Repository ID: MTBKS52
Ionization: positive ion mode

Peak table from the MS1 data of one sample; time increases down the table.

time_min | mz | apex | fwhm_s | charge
7.35 | 559.278 | 4.1e0 | 3 | -
7.37 | 158.013 | 1.1e1 | 6 | -
7.37 | 126.965 | 7.1e0 | 6 | -
7.37 | 155.005 | 4.1e1 | 5 | -
7.38 | 111.988 | 2.0e1 | 7 | -
7.38 | 112.963 | 1.3e1 | 14 | -
7.38 | 100.018 | 9.6e0 | 5 | -
7.38 | 156.981 | 9.2e0 | 5 | -
7.40 | 110.022 | 2.7e1 | 67 | -
7.40 | 172.004 | 1.3e1 | 6 | -
7.40 | 184.991 | 1.2e1 | 6 | -
7.41 | 114.976 | 1.3e1 | 3 | -
7.42 | 114.996 | 4.3e0 | 5 | -
7.42 | 143.969 | 1.4e1 | 6 | -
7.42 | 107.076 | 3.7e0 | 3 | -
7.43 | 182.985 | 3.3e1 | 3 | -
7.43 | 113.017 | 1.2e1 | 3 | -
7.43 | 143.963 | 1.1e1 | 5 | -
7.43 | 199.999 | 4.1e0 | 3 | -
7.45 | 149.963 | 9.1e0 | 4 | -
7.46 | 241.892 | 2.0e1 | 6 | -
7.46 | 100.512 | 1.2e1 | 4 | -
7.48 | 147.121 | 2.2e1 | 4 | -
7.48 | 111.982 | 1.7e1 | 6 | -
7.48 | 158.007 | 1.1e1 | 9 | -
7.48 | 130.017 | 3.3e0 | 5 | -
7.50 | 142.976 | 1.1e1 | 7 | -
7.51 | 102.094 | 3.4e1 | 6 | -
7.51 | 211.142 | 6.1e0 | 5 | -
7.52 | 111.524 | 1.1e1 | 6 | -
7.52 | 112.520 | 6.4e0 | 6 | -
7.53 | 149.138 | 2.9e1 | 5 | -
7.53 | 389.178 | 1.4e1 | 3 | -
7.53 | 114.972 | 1.2e1 | 5 | -
7.53 | 100.008 | 4.1e0 | 4 | -
7.54 | 366.158 | 3.9e1 | 8 | -
7.54 | 182.994 | 3.3e1 | 6 | -
7.54 | 177.133 | 1.2e1 | 6 | -
7.55 | 266.070 | 4.3e1 | 8 | -
7.55 | 385.167 | 3.8e1 | 4 | -
7.56 | 367.155 | 1.3e1 | 5 | -
7.56 | 151.118 | 7.1e0 | 4 | -
7.57 | 387.180 | 2.3e1 | 7 | -
7.58 | 147.120 | 1.8e1 | 5 | -
7.58 | 278.228 | 1.2e1 | 6 | -
7.59 | 159.126 | 1.0e1 | 3 | -
7.59 | 186.964 | 3.5e1 | 7 | -
7.60 | 112.962 | 1.5e1 | 5 | -
7.60 | 258.887 | 1.0e1 | 4 | -
7.61 | 139.993 | 2.0e1 | 9 | -
7.61 | 131.968 | 5.1e0 | 5 | -
7.63 | 185.995 | 1.7e1 | 9 | -
7.63 | 112.519 | 5.1e0 | 6 | -
7.64 | 280.100 | 1.4e1 | 3 | -
7.64 | 538.172 | 6.0e0 | 3 | -
7.64 | 151.104 | 4.1e0 | 6 | -
7.64 | 135.121 | 1.9e1 | 4 | -
7.65 | 241.891 | 1.8e1 | 4 | -
7.65 | 149.136 | 1.7e1 | 5 | -
7.65 | 273.088 | 1.5e1 | 5 | -
7.65 | 133.103 | 1.2e1 | 3 | -
7.65 | 137.991 | 7.1e0 | 6 | -
7.66 | 598.322 | 3.4e1 | 4 | -
7.66 | 137.137 | 1.2e1 | 6 | -
7.67 | 201.016 | 3.9e1 | 4 | -
7.67 | 107.092 | 5.0e0 | 5 | -
7.67 | 196.144 | 4.1e0 | 3 | -
7.68 | 198.170 | 8.4e0 | 3 | -
7.69 | 113.027 | 8.5e0 | 4 | -
7.69 | 125.979 | 4.1e0 | 3 | -
7.69 | 169.985 | 1.8e1 | 9 | -
7.70 | 145.930 | 9.4e0 | 5 | -
7.70 | 165.990 | 4.1e0 | 5 | -
7.71 | 111.524 | 1.4e1 | 6 | -
7.71 | 202.018 | 7.1e0 | 4 | -
7.72 | 269.090 | 3.1e1 | 5 | -
7.72 | 111.985 | 1.8e1 | 8 | -
7.73 | 279.100 | 4.1e1 | 5 | -
7.73 | 143.971 | 1.1e1 | 6 | -
7.73 | 114.084 | 4.1e0 | 4 | -
7.74 | 258.907 | 1.0e1 | 4 | -
7.74 | 130.010 | 6.4e0 | 2 | -
7.75 | 182.987 | 2.7e1 | 3 | -
7.75 | 112.521 | 6.8e0 | 5 | -
7.75 | 121.120 | 4.1e0 | 3 | -
7.76 | 180.156 | 2.0e1 | 4 | -
7.76 | 137.133 | 5.8e0 | 2 | -
7.76 | 124.961 | 4.1e0 | 4 | -
7.77 | 110.021 | 3.2e1 | 6 | -
7.77 | 126.962 | 6.1e0 | 3 | -
7.77 | 103.088 | 4.1e0 | 4 | -
7.78 | 117.942 | 8.1e0 | 4 | -
7.78 | 138.979 | 5.1e0 | 5 | -
7.79 | 140.996 | 9.0e0 | 4 | -
7.80 | 159.968 | 1.7e1 | 5 | -
7.80 | 156.974 | 9.1e0 | 4 | -
7.80 | 155.004 | 4.0e1 | 4 | -
7.81 | 185.992 | 2.5e1 | 13 | -
7.81 | 144.989 | 5.1e0 | 4 | -
7.83 | 101.069 | 4.1e0 | 2 | -
7.85 | 110.023 | 2.9e1 | 12 | -
7.85 | 158.008 | 1.0e1 | 3 | -
7.85 | 171.168 | 4.1e0 | 7 | -
7.86 | 201.013 | 3.8e1 | 11 | -
7.86 | 182.990 | 2.9e1 | 5 | 1
7.86 | 138.985 | 4.1e0 | 6 | -
7.87 | 186.963 | 3.0e1 | 4 | -
7.87 | 110.522 | 5.1e0 | 6 | -
7.87 | 113.026 | 5.1e0 | 6 | -
7.88 | 115.971 | 2.2e1 | 5 | -
7.88 | 567.324 | 2.2e1 | 5 | -
7.89 | 241.892 | 2.0e1 | 11 | -
7.89 | 638.260 | 1.7e1 | 3 | -
7.90 | 550.327 | 1.2e1 | 4 | -
7.90 | 145.978 | 5.1e0 | 4 | -
7.91 | 101.076 | 8.9e0 | 2 | -
7.94 | 155.006 | 4.0e1 | 7 | -
7.94 | 531.304 | 8.1e0 | 6 | -
7.95 | 101.079 | 8.1e0 | 4 | -
7.95 | 125.988 | 3.0e0 | 5 | -
7.96 | 111.990 | 2.0e1 | 3 | -
7.96 | 158.013 | 1.1e1 | 7 | -
7.96 | 165.994 | 8.1e0 | 7 | -
7.96 | 107.074 | 4.6e0 | 5 | -
7.97 | 114.978 | 8.1e0 | 5 | -
7.97 | 182.989 | 3.6e1 | 7 | -
7.97 | 149.954 | 6.1e0 | 4 | -
7.97 | 153.012 | 6.1e0 | 4 | -
7.98 | 549.305 | 2.1e1 | 3 | -
7.98 | 140.999 | 1.3e1 | 8 | -
7.98 | 303.896 | 1.0e1 | 7 | -
7.98 | 171.155 | 4.1e0 | 4 | -
7.99 | 147.978 | 6.3e0 | 6 | -
8.01 | 567.313 | 1.1e1 | 4 | -
8.01 | 243.907 | 6.1e0 | 3 | -
8.01 | 112.523 | 6.1e0 | 8 | -
8.01 | 156.972 | 6.1e0 | 3 | -
8.01 | 551.305 | 5.1e0 | 3 | -
8.02 | 171.995 | 9.1e0 | 3 | -
8.02 | 102.093 | 2.0e1 | 5 | -
8.02 | 101.067 | 5.6e0 | 6 | -
8.03 | 258.895 | 1.1e1 | 3 | -
8.03 | 100.017 | 7.1e0 | 6 | -
8.03 | 140.966 | 4.2e0 | 5 | -
8.04 | 137.991 | 9.1e0 | 3 | -
8.05 | 186.962 | 3.6e1 | 4 | -
8.05 | 145.968 | 9.6e0 | 2 | -
8.07 | 128.954 | 4.3e1 | 4 | -
8.08 | 201.016 | 3.2e1 | 10 | -
8.10 | 158.006 | 8.1e0 | 5 | -
8.13 | 184.990 | 1.1e1 | 3 | -
8.14 | 143.963 | 1.9e1 | 4 | -
8.14 | 171.999 | 1.4e1 | 5 | -
8.14 | 112.966 | 1.4e1 | 10 | -
8.16 | 111.525 | 2.0e1 | 7 | -
8.16 | 114.978 | 9.7e0 | 3 | -
8.18 | 131.967 | 7.1e0 | 3 | -
8.19 | 144.991 | 6.1e0 | 5 | -
8.19 | 147.975 | 5.1e0 | 4 | -
8.19 | 101.508 | 3.5e0 | 7 | -
8.19 | 158.003 | 1.2e1 | 5 | -
8.19 | 183.994 | 6.1e0 | 4 | -
8.22 | 101.015 | 3.0e0 | 5 | -
8.23 | 113.021 | 1.0e1 | 7 | -
8.24 | 100.512 | 2.5e1 | 11 | -
8.24 | 137.969 | 4.2e0 | 5 | -
8.24 | 125.968 | 4.1e0 | 4 | -
8.25 | 112.521 | 8.1e0 | 5 | -
8.25 | 236.943 | 7.1e0 | 5 | -
8.25 | 117.975 | 6.1e0 | 4 | -
8.27 | 182.988 | 3.3e1 | 4 | -
8.27 | 202.022 | 6.1e0 | 6 | -
8.28 | 139.993 | 2.6e1 | 5 | -
8.28 | 228.199 | 2.2e1 | 7 | -
8.28 | 145.940 | 1.2e1 | 3 | -
8.28 | 140.996 | 8.8e0 | 3 | -
8.29 | 142.963 | 1.6e1 | 10 | -
8.29 | 112.962 | 1.0e1 | 6 | -
8.29 | 156.999 | 6.2e0 | 4 | -
8.29 | 151.956 | 5.1e0 | 4 | -
8.30 | 185.987 | 1.5e1 | 7 | -
8.30 | 169.983 | 1.4e1 | 6 | -
8.31 | 115.969 | 2.5e1 | 7 | -
8.31 | 171.991 | 9.1e0 | 4 | -
8.32 | 100.018 | 5.1e0 | 9 | -
8.35 | 110.021 | 3.0e1 | 24 | -
8.35 | 159.974 | 1.2e1 | 7 | -
8.35 | 158.005 | 1.1e1 | 7 | -
8.35 | 176.978 | 5.1e0 | 3 | -
8.35 | 109.028 | 3.0e0 | 4 | -
8.35 | 185.989 | 1.6e1 | 3 | -
8.35 | 242.896 | 4.1e0 | 4 | -
8.36 | 100.512 | 1.9e1 | 13 | -
8.36 | 185.995 | 1.2e1 | 3 | -
8.36 | 107.072 | 6.1e0 | 5 | -
8.36 | 131.975 | 4.1e0 | 4 | -
8.37 | 182.988 | 3.1e1 | 3 | -
8.39 | 110.523 | 6.1e0 | 6 | -
8.39 | 101.013 | 3.0e0 | 7 | -
8.40 | 112.521 | 8.1e0 | 7 | -
8.41 | 117.964 | 1.1e1 | 5 | -
8.42 | 115.973 | 1.9e1 | 5 | -
8.42 | 137.989 | 7.8e0 | 4 | -
8.43 | 102.098 | 1.5e1 | 4 | -
8.44 | 139.993 | 2.1e1 | 2 | -
8.44 | 208.946 | 5.1e0 | 5 | -
8.45 | 201.016 | 4.0e1 | 19 | -
8.46 | 153.989 | 7.1e0 | 6 | -
8.46 | 213.892 | 4.1e0 | 5 | -
8.46 | 169.979 | 2.1e1 | 8 | -
8.48 | 172.002 | 9.0e0 | 6 | -
8.48 | 100.960 | 5.1e0 | 4 | -
8.51 | 186.963 | 4.0e1 | 9 | -
8.52 | 112.524 | 7.6e0 | 9 | -
8.52 | 143.969 | 1.7e1 | 9 | -
8.52 | 114.975 | 1.0e1 | 6 | -
8.52 | 125.978 | 4.1e0 | 6 | -
8.53 | 111.523 | 1.1e1 | 7 | -
8.54 | 140.958 | 6.1e0 | 4 | -
8.55 | 186.966 | 3.3e1 | 8 | -
8.55 | 139.960 | 9.1e0 | 4 | -
8.55 | 172.002 | 9.0e0 | 6 | -
8.56 | 140.990 | 6.9e0 | 5 | -
8.56 | 101.069 | 5.1e0 | 6 | -
8.57 | 185.993 | 1.5e1 | 4 | -
8.57 | 158.009 | 1.1e1 | 4 | -
8.57 | 101.509 | 5.1e0 | 4 | -
8.59 | 265.109 | 1.1e1 | 8 | -
8.59 | 219.024 | 5.1e0 | 4 | -
8.60 | 182.989 | 3.3e1 | 13 | -
8.60 | 102.099 | 2.2e1 | 8 | -
8.60 | 102.133 | 5.1e0 | 4 | -
8.60 | 100.012 | 4.1e0 | 3 | -
8.61 | 111.521 | 1.6e1 | 8 | -
8.63 | 130.973 | 3.6e1 | 5 | -
8.63 | 201.013 | 3.3e1 | 4 | -
8.63 | 112.963 | 1.3e1 | 5 | -
8.63 | 143.961 | 1.2e1 | 5 | -
8.64 | 140.966 | 7.1e0 | 4 | -
8.64 | 114.080 | 3.0e0 | 4 | -
8.65 | 102.509 | 5.1e0 | 6 | -
8.66 | 286.893 | 4.1e0 | 6 | -
8.68 | 141.002 | 9.7e0 | 3 | -
8.69 | 111.984 | 1.7e1 | 4 | -
8.69 | 102.131 | 4.1e0 | 4 | -
8.70 | 101.507 | 4.5e0 | 6 | -
8.72 | 185.993 | 1.7e1 | 6 | -
8.72 | 155.982 | 7.1e0 | 3 | -
8.72 | 182.187 | 4.0e0 | 4 | -
8.74 | 169.985 | 1.6e1 | 8 | -
8.74 | 242.908 | 4.1e0 | 5 | -
8.75 | 117.936 | 4.1e0 | 8 | -
8.77 | 155.003 | 3.7e1 | 5 | -
8.78 | 182.987 | 2.9e1 | 5 | -
8.78 | 100.512 | 2.3e1 | 15 | -
8.78 | 126.959 | 7.1e0 | 4 | -
8.79 | 110.022 | 3.2e1 | 40 | -
8.79 | 126.964 | 4.1e0 | 5 | -
8.79 | 112.118 | 3.0e0 | 3 | -
8.80 | 128.957 | 4.1e1 | 8 | -
8.80 | 130.972 | 3.6e1 | 11 | -
8.80 | 147.972 | 6.1e0 | 5 | -
8.81 | 102.095 | 2.4e1 | 11 | -
8.81 | 117.967 | 1.0e1 | 6 | -
8.82 | 107.077 | 5.1e0 | 3 | -
8.83 | 114.970 | 8.1e0 | 4 | -
8.84 | 185.986 | 1.4e1 | 5 | -
8.84 | 146.988 | 5.1e0 | 5 | -
8.84 | 236.939 | 4.1e0 | 4 | -
8.85 | 153.008 | 7.1e0 | 2 | -
8.85 | 110.520 | 4.1e0 | 5 | -
8.86 | 111.981 | 1.5e1 | 4 | -
8.86 | 101.079 | 6.1e0 | 4 | -
8.87 | 100.962 | 4.1e0 | 5 | -
8.88 | 156.968 | 7.1e0 | 3 | -
8.89 | 275.201 | 1.0e1 | 5 | -
8.90 | 112.523 | 1.0e1 | 6 | -
8.90 | 101.010 | 4.1e0 | 4 | -
8.90 | 303.907 | 6.1e0 | 4 | -
8.92 | 115.970 | 2.0e1 | 11 | -
8.92 | 140.999 | 1.1e1 | 6 | -
8.93 | 182.990 | 3.0e1 | 10 | -
8.93 | 185.995 | 1.7e1 | 3 | -
8.93 | 159.972 | 1.0e1 | 4 | -
8.93 | 101.076 | 4.1e0 | 3 | -
8.94 | 143.965 | 2.0e1 | 6 | -
8.94 | 149.958 | 1.3e1 | 4 | -
8.94 | 258.899 | 1.2e1 | 4 | -
8.95 | 169.984 | 1.6e1 | 14 | -
8.95 | 213.893 | 4.1e0 | 3 | -
8.95 | 130.970 | 2.7e1 | 3 | -
8.98 | 111.520 | 1.4e1 | 7 | -
8.98 | 110.524 | 3.0e0 | 5 | -
8.99 | 113.019 | 9.1e0 | 9 | -
8.99 | 142.961 | 9.0e0 | 4 | -
9.00 | 146.979 | 4.1e0 | 7 | -
9.00 | 102.037 | 4.1e0 | 4 | -
9.01 | 466.231 | 3.8e1 | 7 | -
9.01 | 404.213 | 3.7e1 | 7 | -
9.01 | 433.255 | 3.7e1 | 12 | -
9.01 | 201.017 | 2.7e1 | 5 | -
9.01 | 486.105 | 2.3e1 | 7 | -
9.01 | 126.961 | 7.2e0 | 5 | -
9.02 | 186.959 | 3.5e1 | 5 | -
9.02 | 369.183 | 1.2e1 | 5 | -
9.02 | 236.944 | 5.1e0 | 5 | -
9.03 | 474.251 | 4.1e1 | 2 | -
9.03 | 121.069 | 3.5e1 | 16 | -
9.03 | 153.009 | 6.1e0 | 5 | -
9.04 | 110.521 | 5.1e0 | 4 | -
9.05 | 115.971 | 2.1e1 | 6 | -
9.05 | 489.107 | 9.1e0 | 4 | -
9.05 | 791.406 | 8.1e0 | 5 | -
9.06 | 201.009 | 2.7e1 | 6 | -
9.06 | 489.280 | 6.1e0 | 5 | -
9.06 | 241.896 | 1.7e1 | 4 | -
9.06 | 101.011 | 5.1e0 | 4 | -
9.07 | 102.096 | 2.2e1 | 17 | -
9.07 | 127.972 | 5.1e0 | 4 | -
9.08 | 241.888 | 2.2e1 | 4 | -
9.08 | 111.988 | 2.2e1 | 8 | -
9.08 | 100.012 | 8.1e0 | 5 | -
9.08 | 153.009 | 6.1e0 | 5 | -
9.08 | 455.222 | 5.1e0 | 6 | -
9.09 | 488.287 | 1.3e1 | 4 | -
9.09 | 243.900 | 5.1e0 | 5 | -
9.10 | 184.991 | 1.8e1 | 5 | -
9.11 | 186.968 | 2.6e1 | 5 | -
9.11 | 321.055 | 4.1e0 | 4 | -
9.11 | 106.076 | 4.1e0 | 4 | -
9.12 | 475.264 | 1.2e1 | 3 | -
9.12 | 125.968 | 4.1e0 | 4 | -
9.13 | 169.976 | 1.2e1 | 5 | -
9.13 | 171.995 | 1.1e1 | 5 | -
9.14 | 106.071 | 4.9e0 | 8 | -
9.14 | 171.157 | 4.1e0 | 3 | -
9.16 | 405.221 | 1.0e1 | 5 | -
9.16 | 155.973 | 5.1e0 | 3 | -
9.17 | 155.002 | 3.3e1 | 9 | -
9.17 | 433.248 | 2.6e1 | 5 | -
9.17 | 165.990 | 9.1e0 | 3 | -
9.17 | 144.991 | 5.1e0 | 9 | -
9.17 | 153.955 | 5.1e0 | 8 | -
9.17 | 489.119 | 5.1e0 | 3 | -
9.18 | 186.966 | 3.3e1 | 4 | -
9.20 | 110.023 | 3.2e1 | 6 | -
9.20 | 201.018 | 2.6e1 | 6 | -
9.21 | 182.986 | 2.9e1 | 5 | -
9.21 | 111.987 | 1.7e1 | 9 | -
9.21 | 159.971 | 1.3e1 | 5 | -
9.23 | 138.981 | 5.1e0 | 2 | -
9.23 | 163.986 | 4.1e0 | 6 | -
9.23 | 101.073 | 1.0e1 | 2 | -
9.23 | 146.973 | 7.1e0 | 2 | -
9.24 | 488.273 | 9.1e0 | 6 | -
9.24 | 101.513 | 5.1e0 | 3 | -
9.25 | 130.973 | 4.1e1 | 15 | -
9.25 | 419.231 | 2.9e1 | 4 | -
9.25 | 113.024 | 5.1e0 | 4 | -
9.27 | 115.970 | 2.1e1 | 9 | -
9.27 | 102.098 | 1.6e1 | 2 | -
9.27 | 112.966 | 1.5e1 | 5 | -
9.27 | 259.896 | 5.1e0 | 4 | -
9.28 | 154.999 | 3.0e1 | 4 | -
9.28 | 236.953 | 7.1e0 | 6 | -
9.28 | 110.021 | 2.7e1 | 3 | -
9.28 | 111.526 | 1.5e1 | 7 | -
9.30 | 201.014 | 3.0e1 | 6 | -
9.30 | 100.512 | 2.5e1 | 22 | -
9.30 | 140.960 | 5.3e0 | 4 | -
9.30 | 110.528 | 4.1e0 | 5 | -
9.30 | 173.007 | 3.9e0 | 5 | -
9.31 | 241.888 | 1.9e1 | 5 | -
9.31 | 109.023 | 5.3e0 | 5 | -
9.32 | 128.956 | 3.2e1 | 3 | -
9.32 | 139.994 | 2.4e1 | 8 | -
9.32 | 117.962 | 8.1e0 | 4 | -
9.32 | 153.962 | 5.1e0 | 4 | -
9.34 | 113.019 | 8.1e0 | 3 | -
9.34 | 185.996 | 1.5e1 | 11 | -
9.34 | 100.961 | 3.0e0 | 4 | -
9.35 | 112.521 | 1.1e1 | 11 | -
9.35 | 130.021 | 7.1e0 | 3 | -
9.36 | 155.006 | 3.9e1 | 6 | -
9.36 | 111.523 | 1.4e1 | 7 | -
9.36 | 125.967 | 4.1e0 | 2 | -
9.37 | 149.033 | 4.1e0 | 2 | -
9.39 | 102.093 | 1.9e1 | 7 | -
9.39 | 223.996 | 5.1e0 | 3 | -
9.39 | 113.021 | 7.1e0 | 2 | -
9.40 | 110.022 | 3.7e1 | 39 | -
9.40 | 159.971 | 1.1e1 | 6 | -
9.40 | 117.966 | 9.2e0 | 7 | -
9.42 | 102.096 | 2.4e1 | 9 | -
9.42 | 111.988 | 2.0e1 | 7 | -
9.42 | 142.965 | 1.1e1 | 11 | -
9.44 | 102.036 | 5.1e0 | 2 | -
9.46 | 144.991 | 4.1e0 | 3 | -
9.46 | 139.025 | 4.1e0 | 5 | -
9.46 | 114.019 | 4.1e0 | 3 | -
